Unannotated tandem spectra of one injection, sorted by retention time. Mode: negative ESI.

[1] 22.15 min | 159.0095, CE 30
mz | norm. int.
:-: | :-:
72.9437 | 9
97.0644 | 10
100.0078 | 58
101.0036 | 164
102.0779 | 10
114.9874 | 17
116.0010 | 11
130.9826 | 72
159.0102 | 1000

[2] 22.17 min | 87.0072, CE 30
mz | norm. int.
:-: | :-:
56.5341 | 199
56.7139 | 220
63.1960 | 214
82.4156 | 178
87.0073 | 1000

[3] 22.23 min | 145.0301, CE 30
mz | norm. int.
:-: | :-:
87.0244 | 383
87.9245 | 66
101.0036 | 191
145.0299 | 1000

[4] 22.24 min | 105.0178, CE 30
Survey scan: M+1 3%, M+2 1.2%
mz | norm. int.
:-: | :-:
59.0125 | 177
71.9981 | 34
72.9917 | 611
75.0074 | 146
105.0179 | 1000

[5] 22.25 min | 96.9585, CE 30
mz | norm. int.
:-: | :-:
78.9574 | 363
79.9557 | 42
96.9584 | 1000

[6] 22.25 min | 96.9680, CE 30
mz | norm. int.
:-: | :-:
78.9574 | 1000
79.9555 | 114

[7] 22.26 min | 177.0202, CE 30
mz | norm. int.
:-: | :-:
78.9574 | 193
92.9947 | 27
100.0078 | 122
101.0036 | 1000
113.0008 | 29
131.0150 | 83
132.0338 | 28
133.0296 | 128
141.8670 | 74
146.0260 | 384
147.0285 | 35
158.9247 | 51
175.0040 | 203
177.0196 | 110

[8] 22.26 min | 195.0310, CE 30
mz | norm. int.
:-: | :-:
89.0036 | 47
116.9981 | 25
130.9909 | 34
160.8403 | 1000
162.8380 | 21
193.0153 | 21

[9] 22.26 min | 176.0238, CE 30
mz | norm. int.
:-: | :-:
72.9917 | 71
75.0074 | 43
78.9575 | 140
100.0078 | 265
101.0037 | 1000
117.0353 | 23
118.9647 | 31
131.0137 | 67
132.0338 | 42
133.0296 | 91
145.0289 | 82
146.0259 | 694
146.9595 | 381
147.9630 | 36
158.9247 | 61
174.0068 | 52

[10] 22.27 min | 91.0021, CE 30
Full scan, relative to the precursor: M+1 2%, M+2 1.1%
mz | norm. int.
:-: | :-:
54.1326 | 411
71.3249 | 1000

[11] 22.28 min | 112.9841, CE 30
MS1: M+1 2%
mz | norm. int.
:-: | :-:
68.9942 | 1000
112.9837 | 49

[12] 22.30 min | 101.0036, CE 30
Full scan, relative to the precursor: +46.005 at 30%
mz | norm. int.
:-: | :-:
62.3096 | 71
65.2045 | 71
68.1727 | 64
72.1786 | 129
88.5092 | 61
89.5570 | 65
91.9497 | 80
101.0035 | 1000

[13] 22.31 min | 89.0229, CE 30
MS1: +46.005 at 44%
mz | norm. int.
:-: | :-:
60.6388 | 83
60.9915 | 168
71.6488 | 157
89.0232 | 1000

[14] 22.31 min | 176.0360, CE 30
mz | norm. int.
:-: | :-:
72.9916 | 54
75.0074 | 34
78.9575 | 140
100.0078 | 296
101.0036 | 1000
117.0353 | 32
131.0149 | 88
133.0294 | 83
145.0284 | 50
146.0258 | 646
146.9593 | 136
147.9630 | 25
158.9247 | 50
174.0068 | 51
176.0346 | 113

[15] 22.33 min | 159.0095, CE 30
mz | norm. int.
:-: | :-:
57.0553 | 7
71.9512 | 15
97.0644 | 9
100.0079 | 52
101.0036 | 150
115.0202 | 10
116.9285 | 8
130.9824 | 34
159.0102 | 1000

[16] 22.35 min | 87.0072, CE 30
mz | norm. int.
:-: | :-:
60.3830 | 279
87.0074 | 1000

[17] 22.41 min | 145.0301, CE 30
mz | norm. int.
:-: | :-:
85.0452 | 60
87.0244 | 206
90.8860 | 69
101.0036 | 252
118.1383 | 74
145.0300 | 1000

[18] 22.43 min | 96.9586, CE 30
mz | norm. int.
:-: | :-:
78.9574 | 350
79.9557 | 42
96.9584 | 1000

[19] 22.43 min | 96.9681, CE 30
mz | norm. int.
:-: | :-:
78.9574 | 1000
79.9557 | 98

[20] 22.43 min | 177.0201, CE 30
mz | norm. int.
:-: | :-:
57.9968 | 25
75.0074 | 27
78.9574 | 152
100.0076 | 144
101.0035 | 1000
113.0008 | 30
131.0151 | 53
133.0307 | 154
134.0260 | 25
141.8668 | 63
146.0255 | 337
147.0285 | 25
158.9244 | 64
174.0090 | 22
175.0036 | 165

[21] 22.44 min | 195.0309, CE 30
mz | norm. int.
:-: | :-:
89.0040 | 43
130.9909 | 34
158.8449 | 25
160.8403 | 1000

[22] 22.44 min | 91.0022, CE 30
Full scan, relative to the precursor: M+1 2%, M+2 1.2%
mz | norm. int.
:-: | :-:
52.1910 | 401
57.9223 | 424
70.0221 | 409
71.3232 | 1000
76.4418 | 406
80.3203 | 386

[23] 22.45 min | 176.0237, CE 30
mz | norm. int.
:-: | :-:
72.9916 | 44
75.0068 | 65
78.9576 | 134
92.9938 | 23
100.0069 | 286
101.0037 | 1000
117.0353 | 43
118.9647 | 51
130.0180 | 28
131.0151 | 62
132.0338 | 42
133.0298 | 106
145.0289 | 103
146.0260 | 741
146.9595 | 352
158.9247 | 63
174.0090 | 68

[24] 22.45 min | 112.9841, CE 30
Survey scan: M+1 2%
mz | norm. int.
:-: | :-:
68.9942 | 1000
69.9976 | 22
112.9848 | 47

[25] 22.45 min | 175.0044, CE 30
mz | norm. int.
:-: | :-:
72.9917 | 140
75.0074 | 76
100.0078 | 247
101.0037 | 498
117.0353 | 40
118.9647 | 71
130.0180 | 24
130.9426 | 51
145.0286 | 204
146.0258 | 319
146.9593 | 1000

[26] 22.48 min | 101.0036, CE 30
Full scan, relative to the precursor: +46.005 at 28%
mz | norm. int.
:-: | :-:
71.0912 | 67
72.1792 | 121
75.0555 | 72
76.2583 | 69
101.0035 | 1000

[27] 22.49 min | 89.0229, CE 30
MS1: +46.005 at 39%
mz | norm. int.
:-: | :-:
59.0124 | 99
60.9915 | 146
61.2299 | 72
64.2136 | 82
71.6477 | 86
73.7462 | 67
89.0232 | 1000

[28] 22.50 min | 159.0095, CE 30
mz | norm. int.
:-: | :-:
59.0124 | 9
60.9013 | 8
71.9495 | 11
75.0074 | 10
97.0644 | 9
100.0078 | 61
101.0036 | 178
114.9874 | 19
116.0022 | 10
130.9825 | 54
141.8672 | 10
149.8345 | 9
159.0102 | 1000

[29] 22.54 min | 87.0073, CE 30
mz | norm. int.
:-: | :-:
56.9296 | 292
60.9879 | 337
74.0197 | 300
87.0074 | 1000

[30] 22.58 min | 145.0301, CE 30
mz | norm. int.
:-: | :-:
87.0244 | 228
101.0036 | 165
106.0772 | 72
127.0046 | 66
136.9898 | 65
145.0300 | 1000

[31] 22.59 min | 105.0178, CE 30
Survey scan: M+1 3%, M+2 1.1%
mz | norm. int.
:-: | :-:
59.0126 | 146
72.0613 | 50
72.9917 | 684
75.0074 | 143
105.0179 | 1000

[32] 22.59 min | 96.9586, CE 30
mz | norm. int.
:-: | :-:
78.9574 | 344
79.9557 | 36
96.9584 | 1000

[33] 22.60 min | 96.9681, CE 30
mz | norm. int.
:-: | :-:
78.9574 | 1000
79.9557 | 145

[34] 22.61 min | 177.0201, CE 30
mz | norm. int.
:-: | :-:
78.9573 | 167
92.9947 | 39
100.0076 | 108
101.0034 | 1000
113.0008 | 39
131.0150 | 61
133.0306 | 165
134.0260 | 31
141.8672 | 34
146.0257 | 402
147.0285 | 24
158.9250 | 69
175.0037 | 187
177.0193 | 92

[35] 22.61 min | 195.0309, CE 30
mz | norm. int.
:-: | :-:
89.0031 | 36
130.9909 | 32
160.8403 | 1000

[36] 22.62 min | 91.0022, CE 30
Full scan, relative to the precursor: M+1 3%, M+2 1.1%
mz | norm. int.
:-: | :-:
50.6643 | 707
62.8449 | 566
70.4677 | 603
70.9346 | 564
71.3255 | 1000
72.9916 | 675

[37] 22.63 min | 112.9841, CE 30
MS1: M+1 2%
mz | norm. int.
:-: | :-:
68.9943 | 1000
112.9850 | 68

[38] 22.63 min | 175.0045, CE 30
mz | norm. int.
:-: | :-:
72.9917 | 177
75.0074 | 86
87.0244 | 21
100.0079 | 233
101.0037 | 439
117.0353 | 41
118.9645 | 87
131.0136 | 80
145.0288 | 202
146.0259 | 368
146.9594 | 1000

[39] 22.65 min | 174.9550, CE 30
mz | norm. int.
:-: | :-:
72.9917 | 191
75.0074 | 59
100.0078 | 231
101.0036 | 441
117.0353 | 24
118.9647 | 82
131.0139 | 84
145.0284 | 190
146.0258 | 325
146.9593 | 1000

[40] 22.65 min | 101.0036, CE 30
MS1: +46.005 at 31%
mz | norm. int.
:-: | :-:
68.8808 | 59
72.1792 | 104
101.0037 | 1000

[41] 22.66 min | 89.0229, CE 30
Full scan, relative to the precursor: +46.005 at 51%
mz | norm. int.
:-: | :-:
59.0129 | 164
60.9915 | 258
72.9916 | 107
89.0231 | 1000

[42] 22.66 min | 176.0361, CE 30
mz | norm. int.
:-: | :-:
72.9917 | 71
75.0074 | 49
78.9574 | 143
92.9947 | 27
100.0077 | 267
101.0036 | 1000
117.0353 | 21
131.0137 | 55
132.0338 | 48
133.0293 | 97
145.0284 | 49
146.0258 | 743
146.9606 | 109
158.9247 | 55
174.0068 | 38
176.0361 | 91

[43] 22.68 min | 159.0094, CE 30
mz | norm. int.
:-: | :-:
71.9512 | 19
75.0074 | 11
97.0644 | 12
100.0077 | 74
101.0036 | 184
114.9874 | 18
130.9820 | 52
159.0102 | 1000

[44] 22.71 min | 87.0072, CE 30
mz | norm. int.
:-: | :-:
60.2724 | 262
87.0074 | 1000

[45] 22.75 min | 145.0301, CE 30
mz | norm. int.
:-: | :-:
64.8825 | 66
87.0244 | 242
101.0036 | 284
110.9309 | 70
145.0301 | 1000

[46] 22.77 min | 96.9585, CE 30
mz | norm. int.
:-: | :-:
78.9574 | 342
79.9557 | 33
96.9584 | 1000

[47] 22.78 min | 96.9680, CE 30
mz | norm. int.
:-: | :-:
78.9574 | 1000
79.9562 | 134

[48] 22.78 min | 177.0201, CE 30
mz | norm. int.
:-: | :-:
78.9574 | 174
92.9938 | 26
100.0079 | 131
101.0036 | 1000
113.0008 | 31
131.0137 | 56
133.0293 | 134
134.0246 | 28
141.8672 | 56
146.0258 | 334
147.0285 | 30
158.9249 | 82
174.0090 | 20
175.0041 | 168
177.0192 | 91

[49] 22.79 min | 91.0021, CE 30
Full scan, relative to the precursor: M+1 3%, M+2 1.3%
mz | norm. int.
:-: | :-:
53.2792 | 506
56.4769 | 523
63.0790 | 575
71.3718 | 1000
72.9916 | 656
74.9914 | 570
78.1432 | 548
80.1241 | 492

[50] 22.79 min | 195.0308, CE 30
mz | norm. int.
:-: | :-:
89.0033 | 36
130.9909 | 24
158.8449 | 21
160.8403 | 1000

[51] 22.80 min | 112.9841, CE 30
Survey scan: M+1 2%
mz | norm. int.
:-: | :-:
68.9942 | 1000
112.9839 | 57

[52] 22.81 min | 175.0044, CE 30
mz | norm. int.
:-: | :-:
72.9917 | 157
75.0074 | 59
100.0069 | 187
101.0036 | 376
117.0341 | 39
118.9648 | 74
130.0180 | 26
131.0137 | 49
145.0287 | 161
146.0257 | 353
146.9594 | 1000

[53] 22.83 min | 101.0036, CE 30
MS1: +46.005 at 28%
mz | norm. int.
:-: | :-:
62.3241 | 62
70.6870 | 56
71.6655 | 121
72.8770 | 61
89.7164 | 57
90.6719 | 64
101.0036 | 1000

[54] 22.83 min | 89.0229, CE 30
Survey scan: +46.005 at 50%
mz | norm. int.
:-: | :-:
53.3834 | 84
60.9920 | 116
72.5852 | 122
89.0232 | 1000

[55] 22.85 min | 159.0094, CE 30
mz | norm. int.
:-: | :-:
71.9489 | 14
80.0085 | 8
97.0644 | 16
100.0077 | 33
101.0036 | 173
102.9868 | 11
114.9874 | 18
129.0921 | 8
130.9827 | 59
159.0102 | 1000

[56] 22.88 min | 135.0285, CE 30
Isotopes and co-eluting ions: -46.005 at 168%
mz | norm. int.
:-: | :-:
50.2523 | 545
53.9367 | 566
55.8263 | 643
58.2895 | 604
63.1389 | 676
68.5060 | 640
69.4641 | 647
71.4124 | 1000
75.0074 | 729
129.2188 | 660

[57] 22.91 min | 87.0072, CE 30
mz | norm. int.
:-: | :-:
54.9424 | 303
61.7038 | 284
72.6656 | 353
77.3971 | 305
87.0074 | 1000

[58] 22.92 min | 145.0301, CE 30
mz | norm. int.
:-: | :-:
67.9134 | 64
87.0244 | 234
101.0036 | 209
145.0299 | 1000

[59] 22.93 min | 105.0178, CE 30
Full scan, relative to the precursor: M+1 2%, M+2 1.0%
mz | norm. int.
:-: | :-:
59.0124 | 139
72.9916 | 504
75.0074 | 86
105.0178 | 1000

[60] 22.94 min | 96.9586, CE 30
mz | norm. int.
:-: | :-:
78.9574 | 327
79.9557 | 34
96.9584 | 1000

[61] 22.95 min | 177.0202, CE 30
mz | norm. int.
:-: | :-:
78.9574 | 178
92.9938 | 25
100.0077 | 87
101.0036 | 1000
102.0075 | 20
113.0008 | 28
131.0151 | 56
132.0338 | 22
133.0296 | 136
141.8672 | 52
146.0260 | 287
158.9250 | 64
174.0090 | 26
175.0039 | 176

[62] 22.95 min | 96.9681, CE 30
mz | norm. int.
:-: | :-:
78.9574 | 1000
79.9557 | 99

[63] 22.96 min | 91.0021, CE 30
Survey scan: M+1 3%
mz | norm. int.
:-: | :-:
53.7000 | 722
72.5090 | 1000
72.9916 | 914

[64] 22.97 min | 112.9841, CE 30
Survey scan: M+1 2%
mz | norm. int.
:-: | :-:
68.9943 | 1000
71.3729 | 28
112.9837 | 48

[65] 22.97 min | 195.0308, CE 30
mz | norm. int.
:-: | :-:
89.0034 | 39
116.9981 | 24
130.9911 | 41
160.8403 | 1000

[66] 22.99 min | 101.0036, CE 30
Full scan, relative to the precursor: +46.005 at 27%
mz | norm. int.
:-: | :-:
69.7311 | 667
101.0035 | 1000

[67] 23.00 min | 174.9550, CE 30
mz | norm. int.
:-: | :-:
72.9916 | 191
75.0074 | 73
100.0079 | 204
101.0036 | 464
117.0353 | 44
118.9647 | 61
130.0180 | 23
131.0151 | 57
132.0338 | 26
145.0286 | 179
146.0259 | 269
146.9593 | 1000

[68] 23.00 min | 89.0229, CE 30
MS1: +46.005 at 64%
mz | norm. int.
:-: | :-:
59.0120 | 101
60.9915 | 206
72.9916 | 111
89.0233 | 1000

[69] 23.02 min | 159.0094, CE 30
mz | norm. int.
:-: | :-:
97.0653 | 14
100.0077 | 62
101.0036 | 188
102.9868 | 13
106.0917 | 9
114.9874 | 16
130.9824 | 44
131.9834 | 11
159.0102 | 1000

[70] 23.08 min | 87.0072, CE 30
mz | norm. int.
:-: | :-:
50.5339 | 324
58.4608 | 331
72.6633 | 270
87.0074 | 1000

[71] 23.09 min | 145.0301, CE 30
mz | norm. int.
:-: | :-:
67.9735 | 86
78.0862 | 71
87.0244 | 298
94.9472 | 77
101.0036 | 219
145.0300 | 1000

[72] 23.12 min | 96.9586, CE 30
mz | norm. int.
:-: | :-:
78.9574 | 324
79.9557 | 49
96.9584 | 1000

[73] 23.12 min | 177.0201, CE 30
mz | norm. int.
:-: | :-:
78.9575 | 169
92.9947 | 39
100.0078 | 123
101.0037 | 1000
113.0008 | 36
116.9993 | 23
131.0148 | 81
133.0294 | 175
134.0246 | 26
141.8672 | 61
146.0258 | 334
158.9252 | 64
174.0090 | 29
175.0038 | 201

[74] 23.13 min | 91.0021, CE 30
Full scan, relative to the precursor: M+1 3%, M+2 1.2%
mz | norm. int.
:-: | :-:
52.1950 | 611
56.2489 | 631
59.1235 | 672
62.1964 | 742
72.3056 | 817
72.9916 | 1000
85.7985 | 700

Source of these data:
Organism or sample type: Homo sapiens
Instrument: Agilent 6545 QTOF
Sample: genotype: KDM2B knockdown (shKDM2B); extract: 80% methanol; material: breast cancer cells; strain: MDA-MB-231; chromatography: Reversed phase; Agilent InfityLab Poroshell 120 SB-C18 (100 x 2.1mm, 2.7um)
Title: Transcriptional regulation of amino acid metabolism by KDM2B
